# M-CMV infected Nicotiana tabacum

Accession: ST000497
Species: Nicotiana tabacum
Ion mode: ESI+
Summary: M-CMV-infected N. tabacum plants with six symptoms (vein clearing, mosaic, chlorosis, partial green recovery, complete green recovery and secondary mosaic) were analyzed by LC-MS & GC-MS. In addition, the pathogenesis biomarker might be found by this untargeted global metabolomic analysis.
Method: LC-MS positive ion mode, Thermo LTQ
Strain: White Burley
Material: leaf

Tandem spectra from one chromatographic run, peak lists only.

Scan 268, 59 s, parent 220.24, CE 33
136.11 6
169.96 34
171.02 4
172.98 5
174.02 100
175.08 12
187.02 16
188.03 3
191.95 2
201.19 13
201.88 64
203.06 13
205.19 3

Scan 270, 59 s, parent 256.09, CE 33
123.98 100

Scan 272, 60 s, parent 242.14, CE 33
224.25 13
224.93 100

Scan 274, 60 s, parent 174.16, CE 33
128.02 100
129.01 3
156.02 3
156.93 4

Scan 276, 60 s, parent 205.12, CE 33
130.01 2
146.12 4
149.01 10
159.05 4
168.57 3
169.94 33
185.99 36
187.00 100
188.06 7

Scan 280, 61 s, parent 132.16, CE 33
68.89 4
84.97 1
86.12 1
87.02 5
112.91 2
113.99 5
115.07 1
132.01 100

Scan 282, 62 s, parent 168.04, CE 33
150.01 100

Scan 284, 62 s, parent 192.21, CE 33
156.11 9
173.52 10
174.14 100
175.14 12

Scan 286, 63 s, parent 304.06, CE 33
199.05 20
285.54 7
286.81 100

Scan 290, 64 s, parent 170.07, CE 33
123.89 100
141.08 4
152.86 28

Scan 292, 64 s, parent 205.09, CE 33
148.93 10
169.18 7
170.10 33
185.95 42
187.03 100
188.01 7

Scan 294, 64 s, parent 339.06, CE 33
124.01 6
153.06 5
169.89 100

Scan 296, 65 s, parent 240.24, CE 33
197.13 100
198.09 13
211.17 32
212.22 4
223.09 4

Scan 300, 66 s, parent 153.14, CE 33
107.03 29
124.99 3
135.99 100

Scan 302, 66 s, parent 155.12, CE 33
107.03 9
107.97 35
108.92 23
136.14 11
136.95 100
138.02 80

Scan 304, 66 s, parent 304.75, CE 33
136.02 7
153.04 100

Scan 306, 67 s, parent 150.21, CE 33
92.87 5
103.92 5
105.89 2
120.01 2
120.99 40
121.93 11
123.09 4
130.13 2
131.17 9
131.90 40
132.84 29
150.01 100

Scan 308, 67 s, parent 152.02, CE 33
106.86 34
135.83 100

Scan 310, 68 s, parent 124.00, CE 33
94.92 1
106.99 2
124.00 100

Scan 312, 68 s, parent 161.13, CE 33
86.83 3
105.98 4
113.92 36
114.99 4
116.89 2
118.00 13
124.87 2
129.01 4
130.03 5
131.93 13
133.04 2
142.02 17
143.04 16
144.02 100
161.04 81

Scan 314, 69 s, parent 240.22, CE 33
132.98 3
197.17 100
198.15 11
211.10 10
223.04 4

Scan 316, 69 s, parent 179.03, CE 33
121.98 8
130.02 5
147.95 100
148.98 5
149.99 4
162.15 5

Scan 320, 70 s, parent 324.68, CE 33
96.89 99
163.12 75
178.10 23
187.29 21
193.31 21
201.86 24
213.03 83
249.16 18
253.29 43
260.51 20
278.09 52
279.26 21
288.48 76
295.32 27
296.78 25
305.83 100
306.75 78
307.52 25

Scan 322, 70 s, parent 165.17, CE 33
83.95 6
84.96 8
94.92 2
105.93 24
106.85 47
119.95 4
121.09 10
130.19 3
131.15 15
132.16 25
132.94 100
134.00 5

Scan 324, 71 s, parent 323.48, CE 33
111.95 8
162.13 10
221.12 7
235.31 7
261.05 15
262.40 29
270.51 13
277.16 39
278.25 16
279.18 9
286.12 9
290.62 7
291.78 21
294.97 63
296.09 10
304.40 48
305.28 100
306.28 55

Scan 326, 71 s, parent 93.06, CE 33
59.70 5
73.48 1
74.29 12
75.08 11
93.00 100

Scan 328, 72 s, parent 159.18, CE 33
117.97 3
131.95 1
140.97 1
141.90 1
144.12 1
158.99 100

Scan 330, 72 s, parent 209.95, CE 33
175.07 5
192.85 100

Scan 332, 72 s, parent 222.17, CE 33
112.96 9
168.95 10
186.83 100
203.32 2
204.28 11
204.96 14

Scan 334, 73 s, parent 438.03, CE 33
394.04 100
